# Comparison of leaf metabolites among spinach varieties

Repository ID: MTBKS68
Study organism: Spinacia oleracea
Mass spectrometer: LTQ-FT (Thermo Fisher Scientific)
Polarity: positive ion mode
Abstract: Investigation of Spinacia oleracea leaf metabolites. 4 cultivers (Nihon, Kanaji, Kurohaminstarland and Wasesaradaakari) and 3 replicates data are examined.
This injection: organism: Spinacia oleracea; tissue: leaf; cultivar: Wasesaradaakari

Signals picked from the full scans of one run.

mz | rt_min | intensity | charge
188.020 | 0.09 | 1.3e4 | -
610.268 | 0.18 | 1.4e4 | -
405.210 | 0.26 | 1.1e4 | -
394.314 | 0.26 | 6.4e3 | -
381.028 | 0.26 | 2.9e3 | -
235.182 | 0.29 | 2.0e4 | -
415.198 | 0.32 | 6.4e3 | -
546.279 | 0.32 | 3.6e3 | -
754.071 | 0.35 | 4.4e3 | -
376.042 | 0.48 | 5.3e4 | -
378.028 | 0.48 | 3.4e4 | -
540.621 | 0.48 | 9.2e3 | -
305.143 | 0.48 | 5.4e3 | -
810.469 | 0.48 | 4.4e3 | -
1139.656 | 0.55 | 5.6e3 | -
405.466 | 0.55 | 2.7e3 | -
117.590 | 0.57 | 6.0e3 | -
810.970 | 0.57 | 4.2e3 | -
377.036 | 0.60 | 5.3e3 | -
539.606 | 0.63 | 5.6e3 | -
920.827 | 0.63 | 3.4e3 | -
379.030 | 0.63 | 3.3e3 | -
307.997 | 0.63 | 2.7e3 | -
405.219 | 0.66 | 3.3e3 | -
235.231 | 0.66 | 2.1e3 | -
819.417 | 0.71 | 7.3e3 | -
541.616 | 0.74 | 7.2e3 | -
236.177 | 0.74 | 3.1e3 | -
610.268 | 0.77 | 1.6e4 | -
189.018 | 0.77 | 1.1e4 | -
304.637 | 0.77 | 9.9e3 | -
378.020 | 0.77 | 7.9e3 | -
188.020 | 0.83 | 1.3e4 | -
553.931 | 0.83 | 1.2e4 | -
189.018 | 0.94 | 1.4e4 | -
117.590 | 0.94 | 5.5e3 | -
117.589 | 0.97 | 2.4e3 | -
405.210 | 1.01 | 8.3e3 | -
381.030 | 1.01 | 4.6e3 | -
811.310 | 1.01 | 2.3e3 | -
188.019 | 1.07 | 1.4e4 | -
540.626 | 1.07 | 3.8e3 | 3
379.030 | 1.18 | 3.1e3 | -
469.354 | 1.21 | 5.0e3 | -
541.282 | 1.24 | 2.4e4 | -
188.019 | 1.24 | 1.5e4 | -
304.637 | 1.24 | 1.0e4 | -
415.198 | 1.24 | 9.6e3 | -
1219.563 | 1.24 | 5.9e3 | -
188.020 | 1.24 | 5.5e3 | -
405.448 | 1.24 | 5.2e3 | -
987.317 | 1.24 | 3.3e3 | -
380.023 | 1.28 | 5.2e3 | -
269.814 | 1.31 | 6.4e3 | -
539.628 | 1.31 | 6.1e3 | -
359.743 | 1.31 | 4.9e3 | -
117.590 | 1.34 | 4.8e3 | -
611.298 | 1.34 | 3.0e3 | -
405.218 | 1.34 | 3.0e3 | -
1361.264 | 1.37 | 1.0e4 | -
541.616 | 1.42 | 5.4e3 | -
380.042 | 1.45 | 8.2e3 | -
611.271 | 1.45 | 4.6e3 | -
405.210 | 1.49 | 9.2e3 | -
1080.554 | 1.49 | 7.8e3 | -
641.271 | 1.49 | 5.3e3 | -
379.032 | 1.49 | 5.1e3 | -
810.398 | 1.52 | 4.4e4 | -
1115.055 | 1.52 | 1.8e4 | 1
539.616 | 1.52 | 8.4e3 | -
359.751 | 1.52 | 7.0e3 | -
307.995 | 1.52 | 3.6e3 | -
547.935 | 1.55 | 9.9e3 | -
304.637 | 1.58 | 1.1e4 | -
609.243 | 1.58 | 1.0e4 | -
376.023 | 1.58 | 7.7e3 | -
540.618 | 1.61 | 3.4e4 | -
309.998 | 1.61 | 3.4e4 | -
810.936 | 1.61 | 2.4e4 | -
189.018 | 1.61 | 1.4e4 | -
304.643 | 1.61 | 1.2e4 | -
609.312 | 1.61 | 8.0e3 | -
382.029 | 1.66 | 1.9e4 | -
188.019 | 1.70 | 1.4e4 | -
571.328 | 1.70 | 1.2e4 | -
1080.888 | 1.70 | 8.8e3 | -
608.269 | 1.70 | 5.8e3 | -
611.299 | 1.70 | 4.2e3 | -
235.182 | 1.73 | 2.2e4 | -
579.271 | 1.73 | 6.6e3 | -
540.934 | 1.73 | 6.6e3 | -
309.004 | 1.73 | 6.2e3 | -
469.354 | 1.73 | 6.1e3 | -
188.017 | 1.73 | 5.9e3 | -
379.033 | 1.73 | 4.7e3 | -
553.605 | 1.76 | 4.0e3 | -
307.997 | 1.76 | 3.9e3 | -
548.269 | 1.79 | 7.5e3 | -
987.312 | 1.82 | 5.8e3 | -
541.282 | 1.86 | 2.4e4 | -
236.186 | 1.90 | 5.1e3 | -
571.329 | 1.93 | 9.9e3 | -
1125.685 | 1.93 | 7.9e3 | -
541.617 | 1.93 | 4.8e3 | -
812.421 | 1.97 | 1.7e4 | -
394.321 | 1.97 | 8.9e3 | -
562.837 | 1.97 | 8.5e3 | -
812.920 | 1.97 | 6.2e3 | -
376.042 | 2.00 | 5.2e4 | 1
376.031 | 2.00 | 3.4e4 | -
378.029 | 2.00 | 3.1e4 | -
189.018 | 2.00 | 1.4e4 | -
376.023 | 2.00 | 7.6e3 | -
117.590 | 2.00 | 7.2e3 | -
811.455 | 2.00 | 5.5e3 | -
405.218 | 2.00 | 3.9e3 | -
188.019 | 2.03 | 1.4e4 | -
378.020 | 2.03 | 5.7e3 | -
811.350 | 2.03 | 2.6e3 | -
830.393 | 2.09 | 4.1e3 | -
553.248 | 2.14 | 2.8e3 | -
1080.549 | 2.17 | 7.1e3 | -
394.326 | 2.17 | 6.5e3 | -
188.019 | 2.21 | 1.1e4 | -
382.029 | 2.24 | 1.5e4 | -
811.940 | 2.27 | 4.3e3 | -
269.811 | 2.30 | 5.8e3 | -
394.333 | 2.30 | 4.8e3 | -
304.634 | 2.30 | 3.7e3 | -
236.184 | 2.33 | 4.4e4 | -
553.931 | 2.33 | 1.2e4 | -
539.626 | 2.33 | 7.6e3 | -
405.460 | 2.33 | 7.2e3 | -
1360.763 | 2.33 | 6.8e3 | 2
405.205 | 2.33 | 5.5e3 | -
269.814 | 2.33 | 5.1e3 | -
405.218 | 2.33 | 4.6e3 | -
570.311 | 2.33 | 3.8e3 | -
611.271 | 2.33 | 3.5e3 | -
382.040 | 2.33 | 3.3e3 | -
818.397 | 2.38 | 4.4e3 | -
757.060 | 2.41 | 5.6e3 | -
188.019 | 2.47 | 1.4e4 | -
609.242 | 2.47 | 8.8e3 | -
376.023 | 2.47 | 8.3e3 | -
378.020 | 2.51 | 6.6e3 | -
609.311 | 2.51 | 6.1e3 | -
540.956 | 2.54 | 5.1e3 | -
307.996 | 2.57 | 2.7e3 | -
309.998 | 2.62 | 3.0e4 | 1
309.004 | 2.62 | 7.2e3 | -
405.188 | 2.62 | 2.9e3 | -
610.212 | 2.68 | 6.2e3 | -
844.459 | 2.68 | 4.8e3 | -
377.036 | 2.68 | 3.9e3 | -
1116.061 | 2.71 | 5.8e3 | -
810.434 | 2.74 | 4.0e4 | 2
189.018 | 2.74 | 1.7e4 | -
188.020 | 2.74 | 1.6e4 | -
810.450 | 2.74 | 1.6e4 | 1
415.198 | 2.74 | 1.2e4 | -
609.243 | 2.74 | 9.4e3 | -
810.470 | 2.74 | 6.8e3 | 2
305.143 | 2.74 | 4.9e3 | -
379.047 | 2.74 | 2.5e3 | -
309.998 | 2.77 | 3.4e4 | -
541.282 | 2.77 | 2.6e4 | -
382.030 | 2.77 | 1.9e4 | -
415.450 | 2.77 | 1.1e4 | -
547.935 | 2.77 | 9.9e3 | -
811.349 | 2.77 | 5.2e3 | -
810.815 | 2.77 | 2.8e3 | -
541.616 | 2.80 | 9.4e3 | -
269.813 | 2.80 | 4.4e3 | -
311.995 | 2.85 | 1.2e4 | -
117.590 | 2.85 | 5.4e3 | -
405.214 | 2.85 | 4.7e3 | -
405.465 | 2.85 | 2.6e3 | -
308.001 | 2.88 | 4.2e4 | -
188.020 | 2.88 | 1.6e4 | -
610.268 | 2.88 | 1.4e4 | -
810.347 | 2.88 | 1.3e4 | -
1081.224 | 2.88 | 7.1e3 | -
1139.657 | 2.88 | 6.7e3 | -
311.001 | 2.88 | 6.2e3 | -
641.272 | 2.88 | 6.2e3 | -
190.017 | 2.88 | 4.7e3 | -
611.299 | 2.88 | 4.4e3 | -
310.001 | 2.88 | 3.9e3 | -
541.291 | 2.88 | 3.3e3 | -
189.018 | 2.91 | 1.1e4 | -
378.020 | 2.91 | 7.2e3 | -
1185.654 | 2.91 | 4.6e3 | -
1361.769 | 2.94 | 7.6e3 | -
394.329 | 2.94 | 6.0e3 | -
377.048 | 2.94 | 5.0e3 | -
553.582 | 2.94 | 3.3e3 | -
378.027 | 2.97 | 2.9e4 | -
810.849 | 2.97 | 1.3e4 | -
304.637 | 2.97 | 9.4e3 | 2
1080.556 | 2.97 | 8.9e3 | -
548.270 | 2.97 | 8.4e3 | -
819.417 | 2.97 | 6.9e3 | -
562.839 | 3.09 | 7.0e3 | -
561.937 | 3.09 | 5.7e3 | -
235.182 | 3.11 | 2.4e4 | -
380.037 | 3.11 | 9.3e3 | -
405.461 | 3.11 | 7.4e3 | -
539.610 | 3.11 | 7.2e3 | -
394.323 | 3.11 | 6.7e3 | -
541.270 | 3.11 | 4.3e3 | -
539.628 | 3.15 | 8.5e3 | -
188.019 | 3.18 | 1.3e4 | -
1125.686 | 3.18 | 6.2e3 | -
236.184 | 3.24 | 4.8e4 | -
304.637 | 3.28 | 6.6e3 | -
810.433 | 3.32 | 3.5e4 | -
812.918 | 3.36 | 4.8e3 | -
236.187 | 3.36 | 2.4e3 | -
405.217 | 3.39 | 4.0e3 | -
810.944 | 3.42 | 3.4e4 | -
304.643 | 3.42 | 1.5e4 | -
819.420 | 3.42 | 6.3e3 | -
376.050 | 3.42 | 6.2e3 | -
380.028 | 3.45 | 1.1e4 | -
380.023 | 3.48 | 8.6e3 | -
540.956 | 3.48 | 7.3e3 | -
379.031 | 3.48 | 4.0e3 | -
570.811 | 3.48 | 3.3e3 | -
539.620 | 3.51 | 1.0e4 | -
579.270 | 3.51 | 1.0e4 | -
188.019 | 3.56 | 1.3e4 | -
984.313 | 3.56 | 9.7e3 | -
359.744 | 3.56 | 6.5e3 | -
382.029 | 3.59 | 1.5e4 | -
610.315 | 3.59 | 2.8e3 | -
189.018 | 3.66 | 1.1e4 | -
541.616 | 3.66 | 6.7e3 | -
117.590 | 3.66 | 5.2e3 | -
377.036 | 3.66 | 5.1e3 | -
1118.640 | 3.66 | 2.7e3 | -
309.998 | 3.69 | 3.8e4 | -
188.019 | 3.69 | 1.7e4 | -
189.018 | 3.69 | 1.5e4 | -
311.995 | 3.69 | 1.2e4 | -
304.637 | 3.69 | 9.3e3 | -
540.622 | 3.69 | 6.9e3 | -
1116.057 | 3.69 | 6.4e3 | -
608.268 | 3.69 | 4.4e3 | -
611.300 | 3.69 | 4.1e3 | -
751.071 | 3.72 | 9.0e3 | -
540.934 | 3.72 | 5.8e3 | -
811.939 | 3.72 | 4.2e3 | -
1115.557 | 3.80 | 1.2e4 | -
117.590 | 3.80 | 4.9e3 | -
547.934 | 3.83 | 1.5e4 | 3
236.182 | 3.83 | 7.3e3 | -
235.184 | 3.83 | 5.3e3 | -
641.271 | 3.86 | 5.3e3 | -
1219.563 | 3.86 | 4.6e3 | -
405.452 | 3.89 | 6.3e3 | -
1360.762 | 3.89 | 5.6e3 | 2
236.177 | 3.89 | 4.3e3 | -
611.269 | 3.89 | 3.7e3 | -
554.264 | 3.93 | 4.8e3 | -
539.627 | 3.96 | 1.0e4 | -
394.316 | 3.96 | 8.9e3 | -
269.813 | 3.96 | 8.2e3 | -
189.019 | 3.99 | 1.1e4 | -
188.019 | 4.04 | 1.6e4 | -
541.616 | 4.04 | 7.9e3 | -
539.615 | 4.07 | 6.3e3 | -
379.032 | 4.07 | 2.6e3 | -
570.812 | 4.10 | 5.2e3 | -
117.590 | 4.10 | 5.0e3 | -
540.934 | 4.13 | 5.7e3 | -
1081.225 | 4.16 | 5.9e3 | -
189.019 | 4.22 | 1.4e4 | -
609.243 | 4.22 | 1.1e4 | -
304.637 | 4.22 | 1.0e4 | -
378.020 | 4.22 | 6.8e3 | -
810.813 | 4.22 | 2.2e3 | -
117.590 | 4.27 | 6.4e3 | -
376.023 | 4.34 | 1.1e4 | -
190.016 | 4.34 | 6.0e3 | -
553.262 | 4.37 | 3.9e4 | 1
378.028 | 4.37 | 3.6e4 | -
810.435 | 4.37 | 3.2e4 | -
405.210 | 4.37 | 1.3e4 | -
1495.723 | 4.37 | 1.1e4 | -
571.329 | 4.37 | 1.0e4 | -
1125.687 | 4.37 | 9.7e3 | -
562.337 | 4.37 | 9.5e3 | -
405.461 | 4.37 | 9.4e3 | -
405.202 | 4.37 | 8.6e3 | -
304.645 | 4.37 | 8.4e3 | -
610.212 | 4.37 | 7.4e3 | -
215.850 | 4.37 | 6.0e3 | -
551.352 | 4.37 | 5.7e3 | -
382.040 | 4.37 | 5.6e3 | -
611.299 | 4.37 | 3.3e3 | -
308.001 | 4.40 | 4.2e4 | -
415.198 | 4.40 | 2.0e4 | -
188.019 | 4.40 | 1.6e4 | -
610.268 | 4.40 | 1.5e4 | 1
810.951 | 4.40 | 1.3e4 | -
377.046 | 4.40 | 8.3e3 | -
609.312 | 4.40 | 7.6e3 | -
377.033 | 4.40 | 3.9e3 | -
570.336 | 4.40 | 2.9e3 | -
810.278 | 4.40 | 2.6e3 | -
810.347 | 4.43 | 1.6e4 | -
309.993 | 4.43 | 3.1e3 | -
1080.223 | 4.46 | 6.7e3 | -
811.941 | 4.46 | 4.3e3 | -
541.271 | 4.46 | 4.1e3 | -
376.047 | 4.51 | 1.7e4 | -
812.922 | 4.51 | 5.9e3 | -
308.001 | 4.54 | 4.1e4 | 1
811.438 | 4.54 | 1.3e4 | -
304.637 | 4.54 | 1.1e4 | -
609.402 | 4.57 | 2.0e3 | -
235.182 | 4.60 | 2.8e4 | -
359.753 | 4.60 | 4.8e3 | -
235.185 | 4.60 | 4.0e3 | -
540.952 | 4.63 | 3.1e4 | -
1360.771 | 4.67 | 4.7e3 | -
415.199 | 4.70 | 1.6e4 | -
189.018 | 4.70 | 1.6e4 | -
540.622 | 4.70 | 8.2e3 | -
376.050 | 4.70 | 5.7e3 | -
810.475 | 4.70 | 5.7e3 | -
405.466 | 4.70 | 3.8e3 | -
236.187 | 4.70 | 2.0e3 | -
810.937 | 4.74 | 3.1e4 | -
117.590 | 4.74 | 6.7e3 | -
811.349 | 4.74 | 5.2e3 | -
810.315 | 4.74 | 3.8e3 | -
540.966 | 4.74 | 1.6e3 | -
188.022 | 4.78 | 3.1e3 | -
553.931 | 4.81 | 1.4e4 | -
570.312 | 4.81 | 2.9e3 | -
379.047 | 4.81 | 2.6e3 | -
308.001 | 4.84 | 4.1e4 | -
829.893 | 4.84 | 1.1e4 | -
394.322 | 4.84 | 5.9e3 | -
811.454 | 4.84 | 5.7e3 | -
757.062 | 4.84 | 3.8e3 | -
309.998 | 4.87 | 3.4e4 | -
378.028 | 4.87 | 3.0e4 | -
607.266 | 4.87 | 1.2e4 | -
304.637 | 4.87 | 9.4e3 | -
540.931 | 4.87 | 3.6e3 | -
376.023 | 4.90 | 8.0e3 | -
188.020 | 4.93 | 1.8e4 | -
415.449 | 4.93 | 1.4e4 | -
380.026 | 4.93 | 7.4e3 | -
810.816 | 4.93 | 3.4e3 | -
609.225 | 4.93 | 3.3e3 | -
810.969 | 4.93 | 3.0e3 | -
189.018 | 4.97 | 1.2e4 | -
117.590 | 4.97 | 7.8e3 | -
608.269 | 4.97 | 5.9e3 | -
311.001 | 5.00 | 6.4e3 | -
553.606 | 5.00 | 5.7e3 | -
810.329 | 5.00 | 3.3e3 | -
378.012 | 5.00 | 2.4e3 | -
1361.266 | 5.03 | 8.5e3 | 2
844.459 | 5.03 | 5.9e3 | -
553.248 | 5.03 | 3.3e3 | -
561.937 | 5.06 | 7.3e3 | -
641.272 | 5.06 | 6.5e3 | -
810.433 | 5.13 | 2.8e4 | -
812.420 | 5.13 | 2.1e4 | -
405.201 | 5.13 | 1.0e4 | -
579.270 | 5.13 | 9.8e3 | -
1495.724 | 5.13 | 9.2e3 | -
984.315 | 5.13 | 8.7e3 | 1
377.046 | 5.13 | 6.7e3 | -
394.328 | 5.13 | 5.6e3 | -
812.916 | 5.13 | 4.5e3 | -
377.036 | 5.13 | 4.2e3 | -
377.031 | 5.13 | 3.3e3 | -
308.001 | 5.16 | 3.6e4 | -
188.019 | 5.16 | 1.7e4 | -
539.614 | 5.16 | 8.9e3 | -
269.813 | 5.16 | 7.6e3 | -
405.204 | 5.16 | 7.2e3 | -
539.631 | 5.16 | 6.5e3 | -
236.179 | 5.16 | 6.5e3 | -
754.070 | 5.16 | 5.8e3 | -
1253.532 | 5.16 | 4.7e3 | -
611.217 | 5.16 | 4.0e3 | -
378.028 | 5.30 | 2.9e4 | -
189.018 | 5.30 | 1.4e4 | -
810.468 | 5.30 | 5.0e3 | -
376.050 | 5.30 | 4.9e3 | -
405.461 | 5.33 | 8.9e3 | -
415.449 | 5.33 | 8.0e3 | -
189.019 | 5.33 | 5.4e3 | -
